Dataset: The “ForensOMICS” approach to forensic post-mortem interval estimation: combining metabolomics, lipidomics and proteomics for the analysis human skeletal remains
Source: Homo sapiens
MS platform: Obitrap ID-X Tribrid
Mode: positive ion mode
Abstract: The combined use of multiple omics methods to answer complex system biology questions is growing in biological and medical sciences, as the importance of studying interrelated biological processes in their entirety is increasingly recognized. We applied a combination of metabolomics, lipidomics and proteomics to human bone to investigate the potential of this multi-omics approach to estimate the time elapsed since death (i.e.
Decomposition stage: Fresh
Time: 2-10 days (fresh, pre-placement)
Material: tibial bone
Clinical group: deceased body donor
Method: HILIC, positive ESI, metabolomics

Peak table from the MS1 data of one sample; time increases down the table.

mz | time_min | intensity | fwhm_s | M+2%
526.756 | 8.18 | 1.9e5 | 9 | -
188.070 | 8.18 | 1.0e5 | 6 | -
280.105 | 8.18 | 1.0e5 | 5 | -
205.096 | 8.18 | 8.0e4 | 6 | -
358.834 | 8.18 | 6.8e4 | 9 | -
274.872 | 8.19 | 2.7e5 | 10 | -
313.851 | 8.19 | 1.4e5 | 11 | -
442.795 | 8.19 | 1.3e5 | 9 | -
190.911 | 8.19 | 8.3e4 | 6 | -
276.870 | 8.19 | 5.7e4 | 10 | -
444.793 | 8.19 | 4.7e4 | 9 | -
510.782 | 8.20 | 5.4e4 | 3 | -
354.816 | 8.20 | 4.3e4 | 10 | -
242.149 | 8.21 | 1.3e5 | 5 | -
264.844 | 8.21 | 4.7e4 | 5 | -
172.144 | 8.23 | 8.4e4 | 5 | -
258.898 | 8.23 | 4.1e4 | 6 | -
703.505 | 8.26 | 3.0e5 | 39 | -
593.440 | 8.26 | 2.8e5 | 39 | -
712.005 | 8.26 | 1.2e5 | 16 | -
481.239 | 8.26 | 9.2e4 | 5 | -
192.138 | 8.26 | 8.2e4 | 56 | -
410.203 | 8.26 | 7.8e4 | 5 | -
491.373 | 8.26 | 7.1e4 | 10 | -
563.067 | 8.26 | 5.9e4 | 17 | -
709.945 | 8.26 | 5.2e4 | 10 | -
780.009 | 8.26 | 5.2e4 | 14 | -
414.198 | 8.26 | 5.2e4 | 5 | -
535.900 | 8.26 | 5.1e4 | 30 | -
533.340 | 8.26 | 5.0e4 | 15 | -
445.287 | 8.26 | 4.4e4 | 2 | -
592.752 | 8.26 | 4.4e4 | 7 | -
203.138 | 8.26 | 1.8e5 | 5 | -
139.987 | 8.28 | 1.0e5 | 12 | -
184.985 | 8.29 | 1.3e5 | 11 | -
748.534 | 8.29 | 8.6e4 | 42 | -
494.810 | 8.29 | 8.5e4 | 12 | -
313.197 | 8.29 | 8.0e4 | 5 | -
303.883 | 8.29 | 7.9e4 | 4 | -
143.958 | 8.29 | 5.9e4 | 11 | -
